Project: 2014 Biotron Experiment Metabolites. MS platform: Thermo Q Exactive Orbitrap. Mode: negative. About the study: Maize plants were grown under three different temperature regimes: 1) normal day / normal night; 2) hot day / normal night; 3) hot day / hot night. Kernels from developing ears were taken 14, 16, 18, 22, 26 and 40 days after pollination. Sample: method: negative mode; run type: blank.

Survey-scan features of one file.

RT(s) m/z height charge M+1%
852 91.0274 1.9e4 - -
853 117.9287 7.4e4 1 10
853 339.2539 1.9e4 - -
853 98.9554 9.4e4 - -
854 140.9861 1.5e5 - -
854 112.9724 5.9e4 - -
854 90.9936 3.7e4 - -
854 112.9546 3.7e4 - -
854 307.1950 2.6e4 - -
854 126.0310 2.0e4 - -
855 96.9597 9.8e4 - -
856 594.9633 1.0e5 1 18
856 293.2121 9.6e4 1 20
856 361.2057 5.3e4 1 22
856 247.1702 2.1e4 - -
856 201.0404 2.5e4 - -
856 429.1920 1.8e4 - -
857 120.9963 2.8e4 1 16
857 180.9893 1.6e4 - -
857 91.0273 2.5e4 - -
858 271.2274 7.0e4 1 21
858 405.1921 4.1e4 - -
858 113.0038 1.9e4 - -
858 112.9722 5.1e4 - -
858 90.9935 3.3e4 - -
858 384.2751 1.6e4 - -
859 113.0170 4.2e4 - -
859 93.0075 8.4e4 - -
859 123.0087 1.6e4 - -
859 144.9771 5.5e4 - -
860 140.9860 1.7e5 - -
861 112.9536 4.3e4 - -
861 281.2118 2.3e4 - -
861 341.1958 1.9e4 - -
861 407.1873 5.1e4 1 28
862 87.0082 1.0e5 - -
862 194.0767 3.2e4 - -
862 381.2251 2.4e4 - -
862 255.1966 1.6e4 - -
862 140.9861 1.8e5 - -
862 142.9817 1.2e5 - -
862 171.9470 2.2e4 - -
862 266.1296 3.5e4 - -
862 134.0471 2.3e4 - -
862 110.0247 1.8e4 - -
863 314.2414 2.5e4 - -
863 299.2589 9.6e4 1 20
864 112.9545 3.9e4 - -
864 358.1659 1.9e4 - -
864 367.2464 1.6e4 - -
864 138.8601 1.7e4 - -
865 140.9861 1.7e5 - -
865 96.9597 9.5e4 - -
866 294.2159 1.8e4 - -
866 239.0675 1.9e5 1 10
866 235.1700 3.0e4 - -
867 113.0168 4.6e4 - -
867 449.2196 2.9e4 - -
867 307.1949 1.9e5 1 17
867 375.1820 1.9e4 - -
868 267.1961 8.2e4 1 19
868 831.6588 1.7e4 - -
868 483.1627 2.1e4 - -
869 335.1837 1.7e4 - -
870 342.2280 1.8e4 - -
870 176.8432 1.5e4 - -
870 223.0457 1.5e4 - -
871 493.2451 2.0e4 - -
871 425.2573 1.5e5 1 25
872 100.9607 7.1e4 - -
872 99.9254 1.5e4 - -
873 469.2831 7.0e4 1 25
873 112.9725 6.0e4 - -
873 513.3107 2.6e4 - -
874 152.0465 1.9e4 - -
874 225.0614 3.0e4 - -
874 262.9757 2.3e4 - -
874 303.2000 2.3e4 - -
874 248.0785 1.6e4 - -
876 286.9437 6.9e4 1 15
876 112.9537 4.0e4 - -
876 243.1963 2.6e4 - -
876 257.2123 5.0e4 1 19
876 314.2414 2.6e4 - -
876 290.9383 2.3e4 - -
877 112.9606 2.1e4 - -
877 365.2695 1.6e4 - -
878 313.2385 1.3e5 - -
878 269.2123 9.1e4 1 18
878 294.1709 2.0e4 - -
879 861.6507 5.5e4 - -
879 91.0127 3.4e4 - -
879 271.2274 2.8e4 - -
881 93.0075 9.1e4 - -
881 255.1965 3.2e4 - -
881 283.1913 1.9e4 - -
881 96.9597 8.9e4 - -
881 120.9963 1.9e4 - -
882 253.1269 1.2e5 1 16
882 146.9659 2.9e4 - -
882 113.0180 3.9e4 - -
882 928.6347 2.5e4 - -
883 513.2862 2.0e4 - -
883 91.0128 3.8e4 - -
883 446.3030 2.7e4 - -
883 862.6522 2.2e4 - -
883 341.1751 2.0e4 - -
883 112.9538 4.1e4 - -
883 341.2332 4.0e4 1 21
883 90.9802 2.6e4 - -
884 363.2148 7.8e4 1 22
884 91.0007 4.2e4 - -
884 277.1444 4.2e4 - -
884 281.2118 2.9e4 - -
884 119.9469 1.5e4 - -
884 140.9861 1.8e5 - -
884 431.2022 2.8e4 - -
885 91.0283 1.5e4 - -
886 445.2987 9.3e4 - -
887 831.6588 1.6e4 - -
887 860.6459 1.1e5 - -
887 113.0169 4.1e4 - -
887 91.0259 2.6e4 - -
887 140.9861 1.7e5 - -
887 813.4905 2.9e4 - -
888 896.5607 2.1e4 - -
888 182.0459 1.6e4 - -
888 91.0277 1.9e4 - -
889 308.2227 4.9e4 1 19
889 113.1101 2.2e4 - -
889 801.5472 2.6e4 - -
889 968.5764 2.2e4 - -
889 351.2211 1.0e5 1 18
889 333.2194 5.9e4 1 25
889 367.2847 2.0e4 - -
889 294.2153 1.6e4 - -
890 100.9607 7.5e4 - -
890 140.9861 1.8e5 - -
890 475.0302 2.0e4 - -
890 113.0180 3.5e4 - -
891 361.1994 1.6e4 - -
891 281.2118 1.5e4 - -
892 113.0105 2.1e4 - -
892 965.6408 1.9e4 - -
892 112.9724 6.9e4 - -
892 234.1496 2.7e4 - -
892 431.2019 2.2e4 - -
892 363.2145 7.5e4 1 18
893 769.5013 1.8e4 - -
893 539.1286 2.1e4 - -
894 834.5217 5.3e4 - -
894 831.6588 1.7e4 - -
894 770.5382 1.7e4 - -
895 337.1984 3.0e4 - -
895 283.2275 2.2e4 - -
896 207.0509 5.8e4 - -
896 112.9546 3.4e4 - -
896 113.0183 2.6e4 - -
896 91.0276 1.8e4 - -
896 405.1871 1.6e4 - -
896 269.2119 1.5e5 1 19
896 144.9771 7.0e4 - -
896 90.9801 2.6e4 - -
896 926.6106 1.7e4 - -
896 112.9535 4.0e4 - -
896 339.2539 2.2e4 - -
897 644.9607 5.7e4 - -
897 140.9861 1.8e5 - -
897 345.1857 3.9e4 - -
898 767.5309 2.0e5 1 51
898 479.0810 1.1e5 1 29
898 829.5768 4.5e4 - -
898 395.2462 4.0e4 - -
898 500.2146 1.7e4 - -
898 239.0596 7.2e4 - -
898 165.0408 3.0e4 - -
898 112.9603 1.9e4 - -
899 473.0340 2.6e4 - -
899 769.5366 3.2e4 - -
899 746.5050 8.6e4 - -
899 389.1977 2.1e4 - -
900 814.5993 1.7e4 - -
901 836.5239 2.4e4 - -
901 742.5285 1.7e4 - -
901 895.5510 3.7e4 - -
901 299.2590 1.7e4 - -
901 439.2731 1.6e4 - -
903 112.9724 5.5e4 - -
903 91.0127 3.7e4 - -
903 142.9817 1.6e5 - -
903 851.4847 2.6e4 - -
903 367.2847 2.1e4 - -
904 100.9606 8.0e4 - -
904 281.2118 2.5e4 - -
904 770.5392 1.8e4 - -
904 140.9861 1.7e5 - -
904 249.1493 1.4e5 1 16
905 91.0043 1.2e5 - -
905 833.5176 8.9e4 - -
905 144.9771 7.2e4 - -
